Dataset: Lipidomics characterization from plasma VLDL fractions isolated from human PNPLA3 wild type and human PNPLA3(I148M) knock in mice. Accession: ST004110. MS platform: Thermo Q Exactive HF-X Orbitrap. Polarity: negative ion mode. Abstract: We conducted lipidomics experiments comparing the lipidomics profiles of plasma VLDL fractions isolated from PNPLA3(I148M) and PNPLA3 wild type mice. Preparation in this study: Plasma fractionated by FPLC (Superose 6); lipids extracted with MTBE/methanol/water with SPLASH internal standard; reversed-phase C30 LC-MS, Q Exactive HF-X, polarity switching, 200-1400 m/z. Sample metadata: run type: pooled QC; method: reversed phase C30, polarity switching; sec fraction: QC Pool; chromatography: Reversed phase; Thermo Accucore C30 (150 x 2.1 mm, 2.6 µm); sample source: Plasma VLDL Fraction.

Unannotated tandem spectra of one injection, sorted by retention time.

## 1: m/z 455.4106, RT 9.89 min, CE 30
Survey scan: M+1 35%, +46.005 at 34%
72.008:14 109.135:14 162.039:18 180.860:16 353.058:14 441.652:16 455.410:100

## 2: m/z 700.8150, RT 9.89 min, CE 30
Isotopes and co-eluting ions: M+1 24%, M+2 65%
53.981:28 57.917:29 57.919:29 98.957:29 99.898:30 100.933:28 106.947:30 115.920:32 145.099:27 154.021:26 158.975:41 181.054:30 214.766:46 214.778:100 251.306:30 262.019:30 381.008:31 449.682:31

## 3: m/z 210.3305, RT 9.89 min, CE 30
91.024:23 94.964:23 104.071:37 107.131:26 112.985:100 157.831:27 178.910:42

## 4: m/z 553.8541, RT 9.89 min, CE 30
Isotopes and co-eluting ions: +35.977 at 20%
51.047:37 61.987:100 64.087:40 66.895:36 160.813:32 180.979:40 242.993:35 303.193:37 417.026:43 519.572:39 541.676:42

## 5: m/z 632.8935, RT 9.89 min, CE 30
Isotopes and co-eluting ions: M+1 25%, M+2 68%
63.916:10 81.112:11 84.903:16 89.954:12 100.933:13 115.919:14 140.894:13 178.001:14 210.192:93 210.205:100 223.169:13 272.131:13 395.405:12 595.303:13

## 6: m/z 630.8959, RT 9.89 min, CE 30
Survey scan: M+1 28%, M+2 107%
100.933:81 115.920:100 158.975:76 186.114:45 279.737:43 291.124:45 314.091:46 327.159:53 543.394:53

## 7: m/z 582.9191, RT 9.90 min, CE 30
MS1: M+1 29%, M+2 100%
51.075:35 113.926:33 120.067:30 162.811:34 214.775:69 214.788:100 245.279:32 394.345:38 454.149:35 475.705:38 529.987:35 578.451:40

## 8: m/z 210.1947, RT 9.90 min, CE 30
56.064:62 112.985:100 117.046:52 118.906:50 170.221:68 178.910:71

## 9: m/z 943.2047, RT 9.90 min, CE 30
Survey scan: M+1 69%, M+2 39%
103.900:46 409.870:45 439.694:53 701.909:100 708.292:58

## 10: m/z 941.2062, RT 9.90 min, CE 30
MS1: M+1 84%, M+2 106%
98.853:77 107.053:68 144.929:76 152.990:71 396.860:69 573.419:81 591.583:81 682.385:83 702.615:100 707.616:86 832.694:77 899.606:77

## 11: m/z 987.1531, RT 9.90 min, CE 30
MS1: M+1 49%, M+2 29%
78.918:64 80.916:100 127.076:17 214.206:49 214.219:35 315.131:16 323.374:20 325.148:15 335.296:15 348.651:16 380.944:22 458.358:19 706.250:18 708.150:17

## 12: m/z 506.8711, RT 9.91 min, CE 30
57.062:72 67.948:80 160.097:91 183.059:81 190.020:90 348.846:100

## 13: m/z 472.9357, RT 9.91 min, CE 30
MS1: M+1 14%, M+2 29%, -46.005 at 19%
53.047:90 55.890:86 280.116:90 338.009:86 378.880:87 419.719:100 449.037:80

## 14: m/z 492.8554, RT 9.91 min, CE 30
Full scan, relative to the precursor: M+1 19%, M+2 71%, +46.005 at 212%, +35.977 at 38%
52.985:80 74.023:77 135.932:76 272.987:73 301.279:100 335.862:78 389.075:79

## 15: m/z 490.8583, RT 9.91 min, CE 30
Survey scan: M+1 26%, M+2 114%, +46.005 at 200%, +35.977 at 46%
85.028:70 113.845:67 183.087:71 208.892:69 223.059:73 382.210:100 426.464:84

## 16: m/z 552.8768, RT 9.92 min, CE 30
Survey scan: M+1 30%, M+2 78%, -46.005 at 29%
78.007:84 88.047:87 135.175:80 166.144:79 257.231:87 338.735:100 486.146:97 488.663:90

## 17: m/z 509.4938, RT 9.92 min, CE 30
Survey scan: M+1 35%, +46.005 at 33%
59.013:100 112.006:27 115.928:22 479.484:34 509.494:40

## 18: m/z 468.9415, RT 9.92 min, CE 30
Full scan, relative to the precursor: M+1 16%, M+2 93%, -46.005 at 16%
51.907:69 59.013:100 72.909:85 132.008:81 143.921:81 243.777:93 265.153:84 290.057:78 319.669:86 352.730:90 415.105:88 460.038:83

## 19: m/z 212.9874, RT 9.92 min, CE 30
112.984:8 118.923:37 119.012:5 128.009:100 162.017:5 167.051:6 168.989:52

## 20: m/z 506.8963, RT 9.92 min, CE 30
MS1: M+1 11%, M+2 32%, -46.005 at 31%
73.894:71 161.878:78 162.013:83 196.834:94 216.203:82 229.734:83 236.754:88 284.975:85 294.264:91 402.344:86 460.056:100

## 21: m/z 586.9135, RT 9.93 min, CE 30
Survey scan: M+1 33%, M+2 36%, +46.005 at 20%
64.920:91 69.062:88 115.919:100 156.083:88

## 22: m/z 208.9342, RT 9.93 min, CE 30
113.986:12 134.023:13 139.854:13 149.009:100

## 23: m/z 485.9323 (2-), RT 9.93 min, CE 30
84.227:9 92.625:9 111.190:8 199.932:8 203.124:9 210.590:19 210.599:22 210.610:100 210.625:15 302.595:33 306.414:9 342.411:9 357.736:9 422.465:8 659.082:10 708.293:10 720.032:9 909.948:10

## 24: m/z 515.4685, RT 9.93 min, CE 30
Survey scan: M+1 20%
82.064:89 189.811:91 236.767:94 254.945:98 270.765:97 442.514:100

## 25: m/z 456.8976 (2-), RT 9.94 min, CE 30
86.873:17 107.335:17 114.355:17 121.030:17 131.313:17 135.610:20 141.852:20 206.716:20 213.983:19 298.387:19 302.603:100 611.669:22 699.922:28 783.174:19

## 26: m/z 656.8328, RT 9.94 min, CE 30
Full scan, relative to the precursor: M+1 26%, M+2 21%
53.076:60 64.086:65 79.890:64 100.933:92 112.038:75 112.985:81 115.920:100 169.817:71 203.203:77 206.019:72 317.803:71 442.069:85 619.368:75

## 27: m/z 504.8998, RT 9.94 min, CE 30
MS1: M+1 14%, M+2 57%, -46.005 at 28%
63.032:87 64.065:82 66.920:69 112.985:82 172.223:100 173.175:86 314.069:88

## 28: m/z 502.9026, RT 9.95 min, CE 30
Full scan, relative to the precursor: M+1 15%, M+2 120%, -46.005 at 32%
63.951:14 78.950:10 97.897:11 131.125:10 155.176:12 174.110:11 188.106:12 212.107:14 212.117:100 214.131:11 238.949:11 276.301:12 303.832:11 327.003:12 475.663:13

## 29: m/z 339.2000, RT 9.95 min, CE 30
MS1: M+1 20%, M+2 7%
134.971:4 198.243:3 201.217:3 201.807:3 220.792:3 229.991:4 303.939:4 334.205:4 339.200:100

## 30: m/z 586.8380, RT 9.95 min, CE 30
83.112:65 84.050:65 115.920:73 137.903:68 232.223:79 273.140:75 282.960:78 293.126:71 343.170:80 508.110:81 548.565:100

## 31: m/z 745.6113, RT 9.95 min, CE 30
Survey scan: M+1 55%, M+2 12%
61.987:12 93.923:10 131.962:9 204.032:11 210.883:100 210.895:18 346.369:13 364.396:11 380.934:11 410.788:9 592.358:10

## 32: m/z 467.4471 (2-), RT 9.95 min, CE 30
87.044:9 106.368:7 198.464:6 212.805:28 212.818:11 258.291:7 302.598:13 358.602:6 395.363:7 423.420:30 437.437:17 467.447:100 473.319:7 482.946:7 497.431:6 502.883:7 784.979:7 796.744:7

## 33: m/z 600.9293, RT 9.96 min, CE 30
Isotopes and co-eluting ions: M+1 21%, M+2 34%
52.303:27 63.851:30 72.700:30 82.299:31 100.933:34 103.785:30 105.353:35 111.653:31 130.424:29 149.524:29 150.749:29 174.388:33 214.538:75 214.550:100 259.190:33 302.605:54 441.498:36

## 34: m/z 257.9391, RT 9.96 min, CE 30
99.133:2 123.029:2 128.009:5 139.165:2 212.893:8 212.906:7 248.004:2 257.939:100

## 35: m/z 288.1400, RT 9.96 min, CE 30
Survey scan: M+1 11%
55.044:9 61.017:9 99.925:16 100.932:14 140.970:9 144.941:9 202.031:14 245.085:100

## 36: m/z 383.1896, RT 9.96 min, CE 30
59.013:24 116.928:77 156.811:15 183.881:21 190.070:16 211.078:18 256.110:15 296.188:16 332.012:19 337.348:19 347.805:18 356.868:19 383.190:100

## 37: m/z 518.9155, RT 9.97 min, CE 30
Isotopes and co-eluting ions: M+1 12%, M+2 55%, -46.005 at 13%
92.969:85 140.107:97 407.673:91 508.989:100

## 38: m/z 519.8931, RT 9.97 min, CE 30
61.987:100 76.092:19 124.039:22 224.206:21 304.048:20 355.773:19 400.426:27

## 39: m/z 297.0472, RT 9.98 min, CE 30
63.951:9 96.119:9 281.016:32 297.047:100

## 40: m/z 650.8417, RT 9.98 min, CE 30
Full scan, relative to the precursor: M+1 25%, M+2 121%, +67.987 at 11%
55.001:5 72.041:6 100.932:17 115.920:22 119.969:6 135.885:6 158.975:16 186.040:6 210.192:13 210.203:100 254.818:5 266.736:6 270.904:6 273.985:5 352.161:6 607.238:6

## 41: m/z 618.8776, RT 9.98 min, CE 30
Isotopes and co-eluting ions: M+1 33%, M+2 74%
61.989:8 100.932:7 115.920:14 122.962:6 158.975:9 160.803:6 162.158:6 174.006:6 210.231:100 236.944:6 353.154:7 365.927:7 472.809:6 589.535:7

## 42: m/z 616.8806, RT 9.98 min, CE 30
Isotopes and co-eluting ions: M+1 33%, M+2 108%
69.030:25 100.933:53 115.920:100 147.173:28 158.975:76 210.265:41 367.912:37 435.327:32 450.456:29 466.766:31

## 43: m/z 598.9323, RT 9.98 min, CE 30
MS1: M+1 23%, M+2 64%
86.050:59 124.162:64 158.975:100 199.859:63 251.948:64 314.224:70 441.458:68 515.311:67

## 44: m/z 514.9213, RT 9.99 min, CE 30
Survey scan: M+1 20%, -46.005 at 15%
84.062:88 214.050:98 263.793:89 454.862:100

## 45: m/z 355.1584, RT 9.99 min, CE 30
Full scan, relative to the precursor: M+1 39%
69.919:15 71.899:16 95.006:16 95.069:15 95.126:16 99.925:21 110.850:15 112.117:16 116.927:72 121.023:15 123.909:18 123.990:14 272.294:19 288.979:19 307.842:16 355.159:100

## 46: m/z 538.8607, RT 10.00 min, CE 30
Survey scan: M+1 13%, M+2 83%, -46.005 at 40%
55.031:73 55.981:89 90.991:73 534.398:100

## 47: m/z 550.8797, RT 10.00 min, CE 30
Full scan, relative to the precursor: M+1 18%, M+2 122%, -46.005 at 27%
137.836:30 206.050:26 213.068:100 213.080:60 300.010:25 414.161:28

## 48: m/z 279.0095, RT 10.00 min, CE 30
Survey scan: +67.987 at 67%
70.935:5 107.015:6 117.138:5 128.009:100 179.212:5 181.982:6 232.924:10 243.742:6 252.171:6

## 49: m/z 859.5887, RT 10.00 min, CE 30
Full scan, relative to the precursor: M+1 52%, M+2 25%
77.992:9 100.933:44 115.920:61 158.975:52 162.039:12 211.182:100 241.012:12 279.232:17 281.249:12 310.871:9 372.393:10 381.058:10 381.864:9 449.938:9 548.461:9 592.715:9

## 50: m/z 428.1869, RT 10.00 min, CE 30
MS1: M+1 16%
50.028:64 94.933:71 99.925:100 145.021:75 398.115:78

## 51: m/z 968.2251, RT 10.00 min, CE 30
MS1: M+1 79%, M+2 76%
70.053:43 84.943:47 87.030:43 110.957:48 308.301:49 393.101:52 563.425:59 580.694:50 589.598:56 702.336:100 862.047:53

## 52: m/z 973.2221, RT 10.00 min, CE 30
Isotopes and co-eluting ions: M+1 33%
180.231:9 210.230:100 210.243:51 263.939:12 285.807:10 380.935:10 456.929:11 743.085:11

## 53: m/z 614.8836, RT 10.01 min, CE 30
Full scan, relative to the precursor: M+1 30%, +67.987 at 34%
74.894:71 108.094:84 127.171:88 137.046:88 188.183:100 213.189:80 214.951:79 228.121:90 239.052:82 339.838:84 347.228:96 545.344:89

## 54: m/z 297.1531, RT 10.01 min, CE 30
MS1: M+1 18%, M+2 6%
77.909:2 86.077:2 159.002:2 162.040:2 220.877:2 281.016:5 297.153:100

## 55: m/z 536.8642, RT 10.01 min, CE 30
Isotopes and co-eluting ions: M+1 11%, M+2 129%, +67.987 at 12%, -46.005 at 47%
60.083:83 91.021:100 152.194:91 178.907:96 468.915:83

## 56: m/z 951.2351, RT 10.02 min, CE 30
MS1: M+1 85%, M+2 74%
74.990:16 91.021:89 103.077:5 149.009:26 165.040:100 206.139:5 223.028:87 238.138:6 297.047:11 372.919:6 385.945:6 452.438:6 595.094:6 603.966:6 631.865:6 700.155:7 761.305:5 798.789:6

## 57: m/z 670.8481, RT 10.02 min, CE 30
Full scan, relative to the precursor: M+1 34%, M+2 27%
100.933:9 115.920:16 136.014:6 158.975:8 210.214:100 331.821:6 335.044:7

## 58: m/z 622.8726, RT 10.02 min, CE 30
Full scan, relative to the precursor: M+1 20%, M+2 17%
51.900:87 53.044:76 89.904:78 103.020:75 129.868:84 183.078:88 300.177:100 325.025:86 362.410:94 430.455:83 520.882:100 525.439:89

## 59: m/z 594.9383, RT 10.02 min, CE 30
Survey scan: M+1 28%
63.896:78 93.000:95 110.059:93 115.919:100 162.015:81 218.977:75 233.269:76 330.759:91 339.398:79 396.826:83

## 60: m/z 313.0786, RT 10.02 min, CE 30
73.984:3 74.990:6 91.021:100 210.985:42 268.088:3 297.046:4 304.199:3
